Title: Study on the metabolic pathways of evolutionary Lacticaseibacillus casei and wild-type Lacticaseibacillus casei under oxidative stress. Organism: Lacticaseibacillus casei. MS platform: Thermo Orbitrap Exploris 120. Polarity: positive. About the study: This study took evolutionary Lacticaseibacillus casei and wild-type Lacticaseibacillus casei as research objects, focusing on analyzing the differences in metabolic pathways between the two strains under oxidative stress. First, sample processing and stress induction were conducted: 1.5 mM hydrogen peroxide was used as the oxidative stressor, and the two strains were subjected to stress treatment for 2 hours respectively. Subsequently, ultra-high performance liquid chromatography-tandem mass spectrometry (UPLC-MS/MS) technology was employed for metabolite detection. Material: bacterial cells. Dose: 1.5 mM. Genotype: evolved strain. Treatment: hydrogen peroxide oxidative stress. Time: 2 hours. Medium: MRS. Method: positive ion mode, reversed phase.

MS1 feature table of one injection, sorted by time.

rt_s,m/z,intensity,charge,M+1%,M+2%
383,649.4295,2.2e6,-,-,-
383,698.4456,2.0e6,-,-,-
383,695.9357,4.3e6,2,88,-
384,693.4573,5.8e6,2,86,-
384,718.9530,2.5e6,-,-,-
385,715.4709,8.2e6,2,81,-
385,738.4879,4.7e6,1,18,-
385,671.4449,4.1e6,2,66,-
385,832.5445,3.7e6,-,-,-
385,835.0215,2.6e6,1,50,-
385,761.0042,2.2e6,-,-,-
385,651.9095,2.0e6,2,76,-
385,854.5575,2.9e6,-,-,-
385,673.9226,3.0e6,2,73,-
385,728.9712,2.3e6,-,-,-
385,857.0346,1.9e6,2,90,-
385,688.5204,3.2e6,1,38,-
385,835.5236,2.5e6,-,-,-
386,810.5312,3.7e6,2,89,-
387,813.0085,2.7e6,2,92,-
387,214.2164,2.5e6,-,-,-
387,644.4945,4.9e6,1,35,-
387,457.2865,2.8e6,1,30,-
387,694.4617,2.0e6,2,61,-
387,767.0069,3.5e6,-,-,-
388,788.5176,4.1e6,-,-,-
388,600.4682,9.8e6,1,33,-
388,605.4246,3.9e6,1,36,-
388,768.9827,3.2e6,2,75,-
388,766.5047,4.0e6,-,-,-
389,789.0200,3.4e6,-,-,-
389,790.9956,3.0e6,2,82,-
389,700.4658,2.9e6,-,-,-
389,556.4419,9.1e6,1,32,6
389,561.3974,3.9e6,1,35,-
389,744.4922,4.1e6,-,-,-
389,722.4788,3.5e6,-,-,-
389,702.9436,2.4e6,-,-,-
390,700.9677,2.2e6,-,-,-
390,512.4157,1.1e7,1,28,7
390,517.3711,4.6e6,1,31,-
390,746.9698,2.8e6,-,-,-
390,678.4521,2.0e6,-,-,-
391,299.2579,1.2e7,1,20,-
391,468.3894,1.0e7,1,25,4
391,722.9809,3.2e6,-,-,-
391,724.9567,2.9e6,1,35,-
391,747.4716,2.2e6,-,-,-
391,342.2277,2.1e6,1,23,-
391,496.4205,2.0e6,1,28,-
391,473.3447,5.2e6,1,28,8
391,744.9940,3.4e6,2,56,-
391,767.5087,1.9e6,-,-,-
391,424.3631,8.4e6,1,26,-
391,429.3185,6.4e6,1,25,-
391,452.3943,2.0e6,1,31,-
392,380.3369,6.2e6,1,22,-
392,385.2923,5.2e6,1,24,-
392,363.3104,3.0e6,1,21,-
392,408.3682,2.4e6,-,-,-
392,341.2662,3.1e6,1,22,-
392,336.3107,3.0e6,1,20,-
392,319.2842,2.2e6,-,-,-
392,725.4580,2.1e6,-,-,-
393,842.6202,2.2e6,1,49,19
395,642.4428,3.1e6,2,68,-
395,798.5938,2.8e6,1,44,-
396,908.5956,2.1e6,-,-,-
397,617.5138,8.0e6,1,43,-
397,620.4293,4.8e6,1,29,-
397,337.2736,3.2e6,1,22,-
397,864.5702,2.5e6,1,44,18
397,915.0990,2.4e6,1,30,-
397,622.9070,3.1e6,2,67,-
397,754.5675,3.0e6,-,-,-
398,620.9310,3.3e6,2,43,-
398,820.5450,2.2e6,1,48,-
399,892.5837,2.8e6,2,91,-
399,825.4972,2.1e6,1,38,-
399,598.4162,6.7e6,2,71,-
399,380.3158,3.3e6,1,30,-
400,600.8937,4.6e6,2,68,-
400,73.0648,3.0e6,-,-,-
400,912.6261,2.0e6,-,-,-
400,873.5513,3.8e6,1,29,-
400,917.5774,2.2e6,-,-,-
400,895.0607,2.1e6,2,112,-
401,849.0596,3.9e6,-,-,-
401,871.0726,3.4e6,2,58,-
401,914.5960,2.1e6,-,-,-
401,614.4838,2.0e6,1,40,-
401,473.3179,5.1e6,1,37,11
401,851.0349,3.1e6,1,43,-
401,873.0479,2.6e6,-,-,-
401,827.5484,2.1e6,-,-,-
401,637.3057,2.0e6,1,36,-
402,578.8806,5.8e6,2,64,-
402,518.3759,3.0e6,1,32,-
402,807.5104,3.0e6,1,21,-
402,851.5363,2.8e6,-,-,-
402,576.4026,8.3e6,2,64,-
402,848.5575,4.2e6,1,48,-
402,870.5697,3.7e6,-,-,-
403,829.0220,3.4e6,-,-,-
403,868.5999,2.7e6,1,56,-
403,88.0757,8.1e6,-,-,-
403,666.5146,2.2e6,1,40,-
403,804.5310,4.8e6,2,89,-
403,829.5250,4.3e6,1,35,-
403,827.0466,4.3e6,-,-,-
403,807.0088,3.7e6,1,44,-
403,526.4313,3.0e6,1,34,-
404,824.5736,3.4e6,-,-,-
404,782.5178,4.6e6,2,89,-
404,826.5437,4.2e6,-,-,-
404,760.5049,3.7e6,-,-,-
404,784.9958,3.5e6,2,122,-
404,805.5346,2.0e6,-,-,-
405,554.3898,9.2e6,2,58,-
405,556.8675,7.2e6,2,67,-
405,780.5473,3.9e6,1,46,-
405,559.3450,2.1e6,2,65,-
405,762.9828,3.1e6,-,-,-
405,570.4575,3.0e6,-,-,-
406,537.3324,2.0e6,-,-,-
406,736.5188,3.8e6,1,37,-
406,740.9700,2.7e6,2,142,-
407,535.3552,4.2e6,1,15,-
407,738.4921,3.5e6,2,79,-
407,761.0073,3.3e6,-,-,-
407,763.4834,2.5e6,-,-,-
407,622.4462,2.2e6,1,29,-
407,692.4940,3.3e6,1,37,20
407,716.4788,2.7e6,2,76,-
407,697.4480,2.5e6,-,-,-
407,684.4531,2.4e6,2,84,-
407,718.9567,2.2e6,2,74,-
407,598.9172,2.2e6,2,38,-
407,428.3158,3.3e6,1,41,-
408,662.4400,4.7e6,2,62,-
408,482.4050,3.3e6,1,26,-
408,664.9177,2.7e6,2,86,-
408,602.9094,2.2e6,2,64,-
408,438.3787,2.6e6,1,36,-
408,648.4673,2.3e6,1,31,-
409,642.9047,4.5e6,2,81,-
409,443.3341,2.3e6,1,32,-
409,640.4268,9.1e6,2,63,-
409,600.4322,4.3e6,2,60,-
410,618.4136,1.4e7,2,67,-
410,620.8914,9.8e6,2,54,-
410,532.3764,8.2e6,2,53,-
410,656.6187,2.9e6,-,-,-
410,394.3315,9.2e6,1,26,6
410,534.8544,6.7e6,-,-,-
410,578.4185,5.5e6,2,62,-
410,580.8962,3.5e6,2,65,-
411,598.8781,1.3e7,2,63,-
411,587.8869,2.1e6,2,58,-
411,601.3557,3.0e6,2,71,-
412,512.8413,5.5e6,2,57,-
412,963.6228,5.0e6,-,-,-
412,510.3636,4.7e6,2,58,-
412,565.8738,2.7e6,2,61,-
412,515.3191,2.2e6,-,-,-
412,579.3426,4.0e6,2,66,-
412,642.4432,2.8e6,2,83,-
413,543.8608,3.3e6,2,59,-
414,464.3580,7.1e6,1,23,-
414,469.3134,6.9e6,1,25,-
414,557.3296,5.2e6,2,65,-
414,620.4293,5.1e6,2,62,-
414,558.8832,5.0e6,2,65,-
414,915.6446,7.2e6,1,32,9
414,556.4054,7.1e6,2,54,-
414,535.3164,5.6e6,2,71,-
414,622.9070,2.7e6,2,84,-
414,524.3254,1.9e6,2,43,-
414,919.5965,8.8e6,1,54,19
414,598.4162,8.4e6,2,57,-
414,521.8477,3.8e6,2,54,-
415,600.8938,5.0e6,2,61,-
415,510.8257,8.6e6,2,53,-
415,491.3212,2.5e6,2,54,-
415,998.6625,6.5e6,1,48,-
415,508.3479,4.4e6,2,65,-
415,513.3033,4.1e6,2,48,-
415,499.8346,2.4e6,2,58,-
416,578.8806,6.9e6,2,61,-
416,534.3924,4.8e6,2,57,-
416,536.8702,4.0e6,-,-,-
416,576.4027,9.5e6,2,63,-
416,877.5772,2.4e6,-,-,-
416,763.5182,5.0e6,1,47,-
416,723.4865,3.7e6,1,49,-
416,73.7173,2.6e6,-,-,-
416,431.3519,2.2e6,-,-,-
416,982.6689,2.1e6,1,53,-
417,537.3706,2.7e6,2,49,-
417,938.6434,4.0e6,1,50,21
417,618.4872,3.1e6,1,50,-
417,719.5793,2.7e6,1,53,-
417,893.5832,2.4e6,-,-,-
417,78.7238,2.0e6,-,-,-
417,554.3898,1.2e7,2,60,-
417,545.8761,3.6e6,2,57,-
417,602.4564,3.1e6,-,-,-
417,75.6092,2.1e6,-,-,-
417,559.3458,2.0e6,2,64,-
418,556.8675,8.3e6,2,59,-
418,665.4604,6.2e6,-,-,-
418,682.6343,5.9e6,1,48,-
418,618.4515,3.3e6,1,46,-
418,256.2634,2.6e6,-,-,-
418,235.1320,2.2e6,-,-,-
418,124.0869,9.9e6,-,-,-
418,894.6183,3.5e6,1,59,27
418,313.2736,2.9e6,1,24,-
418,758.6136,2.1e6,-,-,-
418,849.5573,2.6e6,-,-,-
419,534.8544,1.4e7,2,54,-
419,523.8631,3.7e6,2,71,-
419,537.3327,3.2e6,2,71,-
419,514.8569,4.2e6,2,71,-
419,512.3791,4.2e6,2,56,-
419,684.6483,2.2e6,-,-,-
419,846.7024,2.1e6,-,-,-
419,805.5313,2.3e6,-,-,-
419,850.5923,3.0e6,1,54,-
420,512.8413,1.2e7,2,58,-
420,501.8501,4.3e6,2,53,-
420,504.3279,2.1e6,2,63,-
420,345.2274,1.2e7,1,25,6
420,510.3634,1.0e7,2,50,-
420,515.3190,3.9e6,2,66,-
420,302.1965,2.6e6,-,-,-
420,246.1339,2.1e6,-,-,-
420,806.5668,2.2e6,1,49,-
421,471.3240,2.3e6,2,73,-
421,490.8280,1.3e7,2,51,-
421,734.5049,1.1e7,1,40,12
421,963.6230,1.1e7,1,57,18
421,493.3060,6.3e6,2,46,-
421,479.8370,3.8e6,1,20,-
421,482.3148,2.7e6,2,47,-
421,575.5031,2.5e6,-,-,-
422,690.4787,4.8e6,1,44,-
422,695.4342,1.0e7,1,40,-
422,968.6537,2.0e6,-,-,-
422,962.6986,6.7e6,1,50,19
422,651.4082,3.7e6,1,39,-
423,270.2790,7.5e6,1,18,-
423,471.2927,3.4e6,2,57,-
423,942.6745,1.9e6,1,53,-
423,760.5207,2.4e6,1,36,-
423,495.3218,2.1e6,2,54,-
423,492.8437,4.0e6,2,52,-
423,967.6541,3.2e6,-,-,-
423,496.3632,2.8e6,-,-,-
423,96.7354,2.1e6,-,-,-
424,110.0200,8.0e6,-,-,-
424,898.6486,2.3e6,1,61,21
424,853.5886,2.6e6,1,35,-
424,716.4909,2.7e6,1,48,-
425,336.2896,7.0e6,1,22,-
425,918.6720,1.1e7,1,50,17
425,923.6276,5.4e6,1,60,-
425,809.5621,3.7e6,1,36,-
425,91.8436,3.4e6,-,-,-
425,854.6228,3.2e6,1,48,15
425,474.3788,2.4e6,1,28,-
426,672.4684,5.2e6,1,42,12
426,89.5067,5.1e6,-,-,-
426,677.4235,2.6e6,1,44,-
426,144.9821,4.7e6,-,-,-
426,765.5354,4.2e6,1,33,-
426,613.1824,2.5e6,-,-,-
426,101.0709,1.3e7,-,-,-
426,86.9518,3.5e6,-,-,-
427,82.0598,1.9e6,-,-,-
427,628.4418,7.8e6,1,40,-
427,810.5970,3.2e6,1,53,19
427,561.8595,2.1e6,2,57,-
427,633.3973,5.2e6,1,36,8
427,146.9803,2.1e6,-,-,-
428,559.3818,1.9e6,-,-,-
428,721.5094,4.1e6,1,42,-
428,82.0599,3.5e6,-,-,-
428,766.5705,3.0e6,1,50,17
428,87.0553,3.2e6,-,-,-
428,874.6457,1.3e7,1,51,16
428,584.4152,1.1e7,1,33,8
428,879.6012,8.3e6,-,-,-
428,612.1825,5.6e6,-,-,-
428,539.8466,2.6e6,2,50,-
429,589.3708,1.2e7,1,37,8
429,541.8621,2.1e6,1,22,-
429,540.3892,1.1e7,1,36,7
429,880.6019,5.6e6,1,36,12
429,677.4828,3.1e6,1,43,-
429,722.5436,2.2e6,1,45,-
430,77.1681,2.5e6,-,-,-
430,496.3630,9.4e6,1,32,7
430,611.1849,7.6e6,-,-,-
430,452.3369,3.9e6,1,39,-
430,539.3844,2.0e6,-,-,-
430,457.2922,9.0e6,1,29,7
431,610.1842,1.4e7,-,-,-
431,831.6229,6.5e6,-,-,-
431,885.5533,3.0e6,1,53,22
431,217.1045,2.5e6,-,-,-
431,633.4556,2.5e6,-,-,-
431,726.4624,3.5e6,1,45,-
431,706.4959,2.5e6,-,-,-
432,830.6198,1.4e7,-,-,-
432,835.5751,9.0e6,-,-,-
432,837.5788,2.5e6,1,26,-
432,693.5633,2.7e6,-,-,-
432,520.3508,2.0e6,-,-,-
432,832.6257,2.0e6,-,-,-
432,247.1664,3.4e6,-,-,-
432,836.5759,6.2e6,-,-,-
432,929.5797,2.2e6,1,62,-
433,74.0964,6.8e6,-,-,-
433,589.4298,2.0e6,1,31,-
434,567.3866,1.2e7,1,35,6
434,562.4311,1.0e7,1,34,7
434,523.3604,1.0e7,1,28,6
434,518.4048,5.6e6,1,34,6
434,474.3788,3.7e6,1,40,-
434,479.3343,7.8e6,1,30,6
435,435.3079,4.0e6,1,30,-
435,628.4419,2.6e6,-,-,-
435,633.3968,2.4e6,-,-,-
435,786.5938,1.3e7,1,44,13
435,841.5273,3.0e6,1,50,-
435,317.2326,2.8e6,1,18,-
435,112.5198,2.1e6,-,-,-
435,791.5493,7.7e6,1,80,26
435,928.6572,2.1e6,1,49,-
436,797.5014,3.1e6,1,55,23
436,519.8490,2.4e6,-,-,-
436,665.9252,2.1e6,2,76,-
436,358.2591,2.0e6,1,27,-
436,584.4156,3.3e6,-,-,-
436,753.4752,2.8e6,1,50,-
436,224.1279,5.8e6,-,-,-
437,118.0862,1.2e7,1,6,-
437,545.3448,7.2e6,1,30,6
437,589.3709,4.1e6,-,-,-
437,496.3633,3.3e6,1,34,-
437,884.6309,2.5e6,-,-,-
437,501.3187,6.5e6,1,34,7
437,643.9123,3.4e6,2,65,-
437,540.3894,3.4e6,1,36,-
437,641.9363,2.2e6,2,42,-
437,457.2925,2.8e6,1,29,-
438,747.5233,4.4e6,1,74,22
438,641.4349,3.2e6,-,-,-
439,742.5683,6.5e6,1,51,12
439,619.4216,4.2e6,2,65,-
439,621.8991,4.1e6,2,73,-
439,223.9882,6.7e6,-,-,-
439,109.5216,4.6e6,-,-,-
439,600.3877,2.2e6,2,46,-
440,345.7335,4.2e6,-,-,-
440,442.2431,2.3e6,2,69,-
440,114.0164,8.9e6,-,-,-
440,421.7299,5.3e6,2,62,-
440,325.2203,2.6e6,2,52,-
440,840.6043,2.4e6,-,-,-
440,401.2167,1.1e7,2,49,-
440,174.9567,5.1e6,-,-,-
440,402.2146,5.1e6,2,46,-
440,338.2286,4.1e6,2,39,-
440,597.4082,3.7e6,2,69,-
440,73.5317,3.4e6,-,-,-
440,243.8841,2.8e6,-,-,-
440,215.9832,2.1e6,-,-,-
441,286.9061,8.0e6,1,17,16
441,176.9527,3.1e6,-,-,-
441,358.7419,3.0e6,-,-,-
441,599.8858,2.9e6,-,-,-
441,325.9372,2.7e6,-,-,-
441,346.2353,2.0e6,-,-,-
441,143.9589,1.3e7,1,3,39
441,92.0049,3.9e6,-,-,-
441,334.9114,3.6e6,-,-,-
441,78.9989,3.0e6,-,-,-
441,293.8850,2.3e6,-,-,-
441,132.0320,2.0e6,-,-,-
441,133.5299,5.4e6,-,-,-
441,113.5183,4.9e6,-,-,-
441,82.5371,2.9e6,-,-,-
441,211.0104,2.6e6,-,-,-
441,181.0143,2.4e6,-,-,-
441,143.9808,2.3e6,-,-,-
441,140.9956,1.1e7,-,-,-
441,188.9784,6.9e6,-,-,-
441,92.0063,5.6e6,-,-,-
